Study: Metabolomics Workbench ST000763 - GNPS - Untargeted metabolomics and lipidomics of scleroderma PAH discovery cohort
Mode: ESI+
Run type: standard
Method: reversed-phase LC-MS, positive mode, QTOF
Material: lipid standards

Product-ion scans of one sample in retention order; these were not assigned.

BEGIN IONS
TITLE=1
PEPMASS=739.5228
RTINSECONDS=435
349.096 2
413.266 2
556.515 3
568.211 4
579.536 34
580.547 2
581.530 4
586.228 12
679.520 2
680.488 9
680.518 3
715.454 5
717.996 2
739.528 100
END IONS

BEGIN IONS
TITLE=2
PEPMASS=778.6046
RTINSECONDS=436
579.536 47
593.552 2
720.553 25
743.630 3
778.605 100
END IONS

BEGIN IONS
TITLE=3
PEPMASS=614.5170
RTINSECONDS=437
100.113 26
252.982 3
266.999 3
281.013 11
295.030 5
309.046 3
532.335 3
551.313 3
563.335 2
563.348 9
579.381 14
597.389 6
597.451 3
614.517 100
END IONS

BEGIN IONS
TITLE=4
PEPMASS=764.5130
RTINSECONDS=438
184.073 14
185.076 4
579.535 100
END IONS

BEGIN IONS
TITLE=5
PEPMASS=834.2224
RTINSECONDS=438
223.064 4
267.000 4
281.052 7
297.083 3
341.018 7
355.070 31
371.102 35
429.089 13
445.121 17
447.097 2
834.220 100
END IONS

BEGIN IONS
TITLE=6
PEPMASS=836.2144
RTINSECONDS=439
281.051 4
341.016 3
355.070 12
356.071 7
357.069 9
371.101 14
372.102 7
373.099 11
429.091 5
431.087 5
445.120 5
446.120 3
447.118 6
836.218 100
END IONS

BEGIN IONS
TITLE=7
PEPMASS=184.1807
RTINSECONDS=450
59.065 7
82.066 5
82.999 10
84.083 25
85.041 9
101.008 19
101.065 3
101.106 54
101.950 4
124.023 8
124.077 5
139.056 5
143.056 10
184.178 100
END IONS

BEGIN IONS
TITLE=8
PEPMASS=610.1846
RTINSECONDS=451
147.066 2
221.085 8
266.999 9
281.051 10
326.965 2
355.070 49
371.102 2
400.984 6
415.039 4
489.055 2
577.128 2
610.184 100
END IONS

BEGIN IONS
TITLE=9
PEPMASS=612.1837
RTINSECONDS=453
147.064 2
221.083 5
222.089 2
223.082 2
266.995 4
268.999 3
281.056 4
283.048 3
355.068 15
356.071 7
357.068 25
402.983 4
417.038 2
612.182 100
END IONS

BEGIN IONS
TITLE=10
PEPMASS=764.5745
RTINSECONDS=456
101.108 1
102.129 15
184.073 1
579.534 28
663.452 1
764.572 100
END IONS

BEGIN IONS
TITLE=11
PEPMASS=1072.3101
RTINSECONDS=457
221.084 1
266.999 2
281.051 6
297.082 1
341.018 6
355.070 21
371.102 22
429.089 15
445.119 15
503.108 7
519.136 3
577.126 2
1037.268 16
1072.305 100
END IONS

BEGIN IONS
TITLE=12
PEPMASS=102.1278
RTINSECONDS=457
58.068 4
60.048 42
60.084 27
74.100 3
102.130 100
END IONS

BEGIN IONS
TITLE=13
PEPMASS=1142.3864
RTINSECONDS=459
88.113 10
589.179 4
737.235 10
1082.408 12
1107.332 100
1142.370 100
END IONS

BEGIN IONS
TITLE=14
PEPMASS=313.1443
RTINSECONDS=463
65.039 7
88.116 7
91.055 89
121.028 12
132.897 3
149.023 100
205.084 34
234.938 4
294.931 4
313.147 62
END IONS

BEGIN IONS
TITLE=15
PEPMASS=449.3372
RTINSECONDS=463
59.063 72
449.337 100
END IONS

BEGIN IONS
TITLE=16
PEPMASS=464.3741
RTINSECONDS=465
74.098 89
88.114 5
326.989 3
342.012 3
377.276 3
429.081 24
447.106 13
447.127 6
464.379 100
END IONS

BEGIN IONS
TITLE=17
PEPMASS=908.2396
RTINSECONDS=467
223.063 2
267.001 3
281.051 6
297.082 2
341.017 7
355.070 20
371.101 24
415.035 1
429.090 11
445.119 18
503.107 2
519.137 3
521.112 1
908.237 100
END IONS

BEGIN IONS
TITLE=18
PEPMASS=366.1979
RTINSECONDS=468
88.113 36
181.068 8
201.033 5
201.051 9
265.164 3
279.095 100
283.181 5
306.139 3
331.946 3
366.202 29
END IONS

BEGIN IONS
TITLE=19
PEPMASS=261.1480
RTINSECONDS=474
98.976 100
99.013 15
99.980 50
140.001 30
141.007 39
141.032 28
158.998 28
159.033 39
160.034 34
200.074 17
200.967 20
201.013 14
201.062 67
242.979 27
END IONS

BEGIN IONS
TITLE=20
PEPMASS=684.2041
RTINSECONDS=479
147.066 2
207.033 4
221.084 7
266.999 3
281.052 4
295.104 2
324.986 1
341.019 25
355.070 15
400.984 3
429.089 36
489.055 1
684.202 100
END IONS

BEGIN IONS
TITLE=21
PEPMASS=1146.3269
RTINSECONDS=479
221.084 1
266.999 1
281.051 4
341.019 5
355.070 16
371.102 15
429.088 14
445.120 12
503.107 5
519.138 2
577.127 1
1095.255 1
1111.287 15
1146.324 100
END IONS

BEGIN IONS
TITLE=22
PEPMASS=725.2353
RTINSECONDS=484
59.063 19
335.128 14
413.272 7
644.089 3
665.174 2
665.472 2
725.235 100
END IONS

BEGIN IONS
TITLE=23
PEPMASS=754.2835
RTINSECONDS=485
88.113 18
673.246 4
694.099 6
754.273 100
END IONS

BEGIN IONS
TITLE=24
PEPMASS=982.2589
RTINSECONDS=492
223.065 1
267.001 2
281.051 5
297.082 2
341.018 5
355.070 18
371.101 22
415.039 1
429.089 9
445.119 14
503.110 2
519.139 3
521.118 1
982.258 100
END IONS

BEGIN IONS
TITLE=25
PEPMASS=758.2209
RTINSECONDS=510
147.065 3
207.032 3
221.085 7
266.998 2
281.052 29
295.103 2
326.966 3
341.019 14
355.071 10
415.037 10
429.089 16
503.108 23
741.196 1
758.221 100
END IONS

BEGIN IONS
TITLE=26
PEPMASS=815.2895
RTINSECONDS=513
74.099 17
75.102 1
281.049 4
355.070 5
429.098 3
746.504 30
748.484 14
755.110 11
755.166 4
780.511 2
780.554 2
815.294 100
END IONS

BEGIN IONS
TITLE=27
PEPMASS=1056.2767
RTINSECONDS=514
223.065 1
266.997 1
281.051 3
297.083 1
341.018 4
355.070 14
371.101 19
415.034 1
429.090 8
445.120 13
503.107 2
519.140 2
1056.276 100
END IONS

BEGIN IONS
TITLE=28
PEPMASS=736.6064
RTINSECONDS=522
179.000 22
194.996 4
413.272 3
431.284 43
433.262 5
449.296 5
579.541 5
611.254 5
683.568 17
699.336 3
701.578 100
718.601 5
719.589 22
736.612 99
END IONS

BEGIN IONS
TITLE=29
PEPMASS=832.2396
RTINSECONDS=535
147.066 1
207.032 1
221.085 6
267.000 2
281.052 11
295.104 1
341.018 4
355.071 31
415.037 4
429.089 6
503.106 6
577.126 3
815.214 2
832.240 100
END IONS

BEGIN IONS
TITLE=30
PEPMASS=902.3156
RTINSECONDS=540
88.114 29
414.272 2
738.471 3
743.457 3
902.324 100
END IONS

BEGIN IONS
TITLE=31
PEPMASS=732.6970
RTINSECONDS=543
88.113 14
373.278 1
463.313 1
547.331 2
715.591 4
732.700 100
END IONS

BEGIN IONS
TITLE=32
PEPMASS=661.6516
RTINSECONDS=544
346.337 8
360.353 7
626.613 100
661.648 14
END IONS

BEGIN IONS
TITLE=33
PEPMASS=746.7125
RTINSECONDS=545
60.084 1
102.129 20
356.285 1
463.383 1
645.613 3
661.537 2
686.445 2
728.622 1
744.152 1
744.327 2
746.715 100
END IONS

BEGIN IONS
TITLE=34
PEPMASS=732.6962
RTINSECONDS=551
74.099 4
75.104 1
88.113 11
337.237 1
337.250 2
360.352 4
547.337 4
639.625 1
640.626 9
641.635 1
680.613 2
696.563 1
696.587 2
732.702 100
END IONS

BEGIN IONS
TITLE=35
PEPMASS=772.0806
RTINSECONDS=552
207.031 5
352.212 21
431.291 11
432.301 3
611.843 5
611.883 17
612.875 10
613.907 8
640.605 12
640.645 3
641.627 5
712.561 20
754.559 4
772.090 100
END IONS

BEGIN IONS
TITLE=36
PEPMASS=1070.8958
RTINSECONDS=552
413.267 95
680.620 100
1070.896 67
END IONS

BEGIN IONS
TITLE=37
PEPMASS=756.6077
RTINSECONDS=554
337.241 23
397.291 2
416.309 1
636.538 1
696.586 36
756.608 100
END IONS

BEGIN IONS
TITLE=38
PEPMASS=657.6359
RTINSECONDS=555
282.015 3
309.045 6
310.049 9
359.348 14
412.359 4
439.377 4
440.380 13
592.380 21
622.431 8
639.622 100
640.434 4
657.641 6
END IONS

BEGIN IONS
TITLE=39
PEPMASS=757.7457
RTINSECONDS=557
100.113 27
281.046 4
337.243 19
338.247 23
397.287 2
398.295 3
429.066 4
696.575 10
697.590 58
698.568 2
699.476 3
699.502 3
757.741 100
END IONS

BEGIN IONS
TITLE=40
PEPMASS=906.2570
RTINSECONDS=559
147.066 1
207.033 2
221.085 5
267.000 1
281.052 5
295.104 2
341.019 7
355.071 16
400.986 1
415.038 2
429.090 23
503.109 2
889.233 2
906.259 100
END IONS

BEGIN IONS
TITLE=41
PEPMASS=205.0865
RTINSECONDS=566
78.954 9
84.997 5
85.946 17
119.981 4
122.941 29
127.956 16
128.957 11
163.966 100
169.967 64
170.966 73
186.992 34
187.990 24
END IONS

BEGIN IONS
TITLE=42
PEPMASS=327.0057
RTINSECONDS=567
80.975 13
98.985 100
152.060 11
153.071 13
174.992 61
204.940 6
215.027 31
224.973 8
233.037 11
251.002 56
251.047 29
266.956 14
291.051 7
327.007 68
END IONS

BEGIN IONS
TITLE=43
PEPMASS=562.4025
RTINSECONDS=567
88.112 27
413.262 6
461.178 2
502.256 4
562.398 100
END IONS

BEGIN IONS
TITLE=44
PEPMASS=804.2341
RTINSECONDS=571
223.061 15
281.050 19
341.023 23
355.067 55
371.103 56
413.266 100
414.275 80
429.093 29
445.116 16
499.683 51
500.692 56
501.691 29
611.878 43
804.240 72
END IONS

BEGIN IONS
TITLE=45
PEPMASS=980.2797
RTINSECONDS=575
147.066 1
207.033 2
221.085 5
281.052 12
295.104 2
341.019 6
355.071 12
369.123 1
415.037 3
429.090 18
503.109 15
963.254 3
963.727 3
980.277 100
END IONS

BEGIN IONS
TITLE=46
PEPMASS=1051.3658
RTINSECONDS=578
88.114 100
931.454 3
938.562 27
983.775 7
991.124 14
991.244 7
991.353 10
991.375 14
991.631 21
999.784 21
1000.810 10
1007.481 7
1016.823 45
END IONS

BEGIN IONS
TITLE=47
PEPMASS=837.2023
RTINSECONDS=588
531.740 4
532.744 38
533.752 22
534.759 3
611.876 2
612.888 22
613.887 10
837.206 100
END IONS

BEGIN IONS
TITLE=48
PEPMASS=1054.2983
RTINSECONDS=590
207.033 1
221.085 5
267.000 1
281.052 9
295.104 2
341.019 3
355.071 19
369.122 2
415.037 3
429.090 11
503.109 10
577.127 3
1037.272 4
1054.295 100
END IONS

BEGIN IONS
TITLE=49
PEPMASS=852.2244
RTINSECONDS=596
546.760 2
547.765 24
548.773 23
549.775 11
550.785 2
610.867 1
611.877 17
612.884 9
613.895 3
764.596 1
801.637 1
816.654 1
817.660 2
852.227 100
END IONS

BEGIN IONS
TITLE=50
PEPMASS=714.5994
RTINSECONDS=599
147.118 4
161.133 4
243.212 3
367.337 29
369.352 100
385.348 18
714.600 72
END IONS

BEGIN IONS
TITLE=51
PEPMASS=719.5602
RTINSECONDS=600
195.100 13
251.126 7
305.208 3
534.440 4
563.444 95
573.462 14
574.473 41
575.490 3
603.479 6
619.469 65
673.555 23
719.558 100
END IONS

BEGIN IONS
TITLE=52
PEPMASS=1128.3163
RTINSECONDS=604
207.032 1
221.084 4
281.051 5
295.103 2
341.018 3
355.070 13
369.122 2
415.036 1
429.089 15
503.107 6
577.126 2
651.144 1
1111.289 5
1128.314 100
END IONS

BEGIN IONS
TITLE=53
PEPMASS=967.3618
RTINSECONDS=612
100.113 3
102.126 3
581.852 1
885.206 10
907.378 2
967.365 100
END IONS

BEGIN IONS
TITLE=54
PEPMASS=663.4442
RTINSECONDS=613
88.114 2
102.129 2
327.078 2
383.155 1
413.269 2
439.206 9
495.269 26
551.327 26
559.198 1
562.402 8
576.417 13
603.210 1
607.390 30
663.451 100
END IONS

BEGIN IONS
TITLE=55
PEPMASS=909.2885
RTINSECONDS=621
355.065 1
604.833 10
605.842 11
606.848 12
607.850 11
608.858 13
609.866 11
610.875 5
611.876 3
612.896 1
613.890 1
615.892 1
620.905 1
909.295 100
END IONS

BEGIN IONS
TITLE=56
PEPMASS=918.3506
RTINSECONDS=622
611.912 4
612.885 29
613.891 100
614.899 29
615.894 3
918.350 96
END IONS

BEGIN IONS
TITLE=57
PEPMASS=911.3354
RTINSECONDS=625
605.839 7
606.845 86
607.853 100
608.859 92
609.866 77
610.872 58
611.878 44
612.885 23
613.890 8
END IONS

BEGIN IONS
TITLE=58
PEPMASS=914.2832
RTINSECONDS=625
608.860 11
609.865 92
610.872 100
611.878 81
612.884 49
613.890 23
614.893 3
END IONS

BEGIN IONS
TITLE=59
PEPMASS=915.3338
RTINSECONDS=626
609.865 8
610.871 57
611.877 60
612.883 42
613.890 18
614.893 3
915.329 100
END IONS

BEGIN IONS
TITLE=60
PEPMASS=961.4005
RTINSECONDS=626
59.064 2
613.893 10
614.896 3
673.513 1
901.291 1
901.431 1
903.306 1
922.286 1
926.758 1
926.786 2
926.829 1
944.816 1
961.389 100
END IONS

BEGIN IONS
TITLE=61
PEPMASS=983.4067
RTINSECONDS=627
88.113 14
221.080 1
282.057 1
430.085 1
445.118 1
923.261 2
923.309 12
924.296 2
924.318 1
924.355 1
925.291 3
983.400 100
END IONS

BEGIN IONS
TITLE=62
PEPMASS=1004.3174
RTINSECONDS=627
919.279 39
919.326 3
922.304 100
922.352 5
960.253 4
END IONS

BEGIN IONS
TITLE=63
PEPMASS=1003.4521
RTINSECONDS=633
88.112 3
102.129 8
632.863 2
918.249 4
918.282 15
921.242 4
921.297 72
922.589 3
926.792 4
943.457 3
943.566 3
943.757 5
959.304 3
1003.443 100
END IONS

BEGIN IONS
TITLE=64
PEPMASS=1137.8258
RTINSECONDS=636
266.998 3
281.051 8
341.018 8
355.070 26
356.069 5
371.101 27
372.102 6
429.089 15
430.091 4
445.120 16
446.122 4
503.107 4
519.137 3
1137.817 100
END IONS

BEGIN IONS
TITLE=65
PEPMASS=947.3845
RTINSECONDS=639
609.859 1
610.873 7
611.880 8
612.884 6
613.893 2
641.919 2
642.929 17
643.936 17
644.941 10
645.947 3
947.390 100
END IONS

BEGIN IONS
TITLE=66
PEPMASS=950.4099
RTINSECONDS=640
612.884 2
613.891 23
614.892 2
644.943 4
645.949 44
646.954 4
950.409 100
END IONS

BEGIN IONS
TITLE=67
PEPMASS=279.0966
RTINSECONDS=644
88.114 3
98.976 100
149.023 40
158.012 3
158.996 44
159.033 50
201.046 27
205.085 3
219.054 18
219.089 13
279.094 64
END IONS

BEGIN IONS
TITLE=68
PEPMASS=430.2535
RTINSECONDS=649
60.084 3
88.113 76
102.129 100
325.899 4
430.250 95
END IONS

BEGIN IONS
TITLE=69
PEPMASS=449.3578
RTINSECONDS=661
59.063 100
88.114 8
263.136 4
285.238 5
345.016 4
362.223 5
366.188 6
366.241 4
367.161 4
371.968 4
388.908 10
388.996 15
389.098 10
389.172 5
END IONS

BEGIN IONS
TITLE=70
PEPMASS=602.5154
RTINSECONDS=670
88.113 51
525.222 2
602.519 100
END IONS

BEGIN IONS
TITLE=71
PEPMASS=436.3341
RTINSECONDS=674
88.112 23
149.023 54
167.034 13
197.125 5
261.150 15
271.981 7
316.014 7
348.046 11
353.216 6
358.940 6
376.099 8
391.284 68
419.316 5
436.340 100
END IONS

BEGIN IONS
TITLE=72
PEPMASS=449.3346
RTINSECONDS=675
59.063 50
88.116 2
366.223 2
449.340 100
END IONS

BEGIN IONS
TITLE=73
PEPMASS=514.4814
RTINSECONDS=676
88.114 100
102.129 12
116.142 16
177.119 4
240.958 3
289.973 8
301.138 4
413.266 75
413.291 5
414.280 6
427.272 12
454.254 5
479.406 7
497.449 10
END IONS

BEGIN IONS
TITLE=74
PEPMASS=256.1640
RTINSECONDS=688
84.084 9
88.113 6
105.034 31
113.951 28
127.086 23
154.978 48
155.081 8
163.075 60
173.129 8
195.954 60
214.159 14
215.036 8
239.143 100
256.168 52
END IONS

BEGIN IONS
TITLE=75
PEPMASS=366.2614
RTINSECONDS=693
88.113 64
201.046 11
279.094 100
366.264 17
END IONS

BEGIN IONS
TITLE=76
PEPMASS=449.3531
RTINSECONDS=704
59.063 100
END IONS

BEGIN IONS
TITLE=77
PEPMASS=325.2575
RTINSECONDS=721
88.113 100
102.130 5
196.143 7
223.107 14
224.107 5
224.138 6
224.174 6
238.154 14
242.187 9
264.990 18
283.171 7
307.229 6
308.260 5
325.261 72
END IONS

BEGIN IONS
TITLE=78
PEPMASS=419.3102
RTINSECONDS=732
71.088 13
85.103 5
88.114 21
89.116 8
127.149 10
149.024 96
167.033 6
275.165 14
314.958 6
336.201 6
340.944 6
358.949 22
359.023 10
419.314 100
END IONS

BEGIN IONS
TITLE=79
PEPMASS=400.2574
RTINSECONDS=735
88.113 100
102.128 4
339.966 4
383.280 4
END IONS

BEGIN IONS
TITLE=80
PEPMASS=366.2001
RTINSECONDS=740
88.113 42
201.047 12
263.022 3
279.095 100
331.957 4
366.198 24
END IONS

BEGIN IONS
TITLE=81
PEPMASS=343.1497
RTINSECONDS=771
88.113 17
105.032 35
163.076 57
181.017 14
211.088 9
222.909 14
223.040 9
238.962 9
238.979 38
256.165 12
264.954 100
282.966 92
284.976 10
324.920 11
END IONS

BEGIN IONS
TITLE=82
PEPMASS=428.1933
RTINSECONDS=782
88.113 69
102.128 100
238.978 7
264.952 3
323.940 3
323.955 3
338.856 4
338.871 9
343.124 9
345.988 8
356.869 4
367.941 8
428.198 60
END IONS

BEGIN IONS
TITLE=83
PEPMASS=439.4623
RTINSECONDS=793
59.065 3
84.082 5
88.113 100
102.128 16
338.197 4
338.209 9
352.191 8
352.355 11
356.252 5
422.342 11
439.462 44
END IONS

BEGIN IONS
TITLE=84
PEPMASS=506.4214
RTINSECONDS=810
88.113 23
102.128 5
116.144 100
506.420 36
END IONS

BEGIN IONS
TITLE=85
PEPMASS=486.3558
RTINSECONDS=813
88.113 37
102.129 2
269.105 4
486.355 100
END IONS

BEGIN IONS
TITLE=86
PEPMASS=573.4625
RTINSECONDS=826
59.063 26
88.112 2
513.178 5
573.467 100
END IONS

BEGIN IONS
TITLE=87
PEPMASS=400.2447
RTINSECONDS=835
74.097 5
88.114 100
102.128 5
128.957 5
220.920 6
257.968 4
279.928 4
317.987 5
338.959 4
339.954 9
339.987 10
359.002 4
383.283 10
400.249 58
END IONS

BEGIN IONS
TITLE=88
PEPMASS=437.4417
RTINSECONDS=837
88.113 100
102.127 7
149.023 39
150.024 16
167.035 11
256.963 17
350.229 10
350.349 11
354.208 14
377.197 20
377.247 20
391.278 8
392.288 57
437.445 58
END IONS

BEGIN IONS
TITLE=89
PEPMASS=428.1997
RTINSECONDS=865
88.113 75
102.128 100
238.973 5
264.958 3
323.953 10
338.868 17
356.876 16
367.940 10
367.967 7
367.995 12
368.014 6
428.200 66
END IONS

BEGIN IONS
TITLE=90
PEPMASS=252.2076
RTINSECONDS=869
84.083 4
88.114 11
102.129 48
109.040 6
126.067 35
150.027 6
151.086 10
168.074 6
168.113 55
169.098 6
210.159 44
210.953 5
235.168 45
252.207 100
END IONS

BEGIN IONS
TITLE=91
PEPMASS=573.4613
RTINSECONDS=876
59.063 19
88.112 2
412.348 3
513.183 5
513.193 3
513.215 1
513.242 9
573.464 100
END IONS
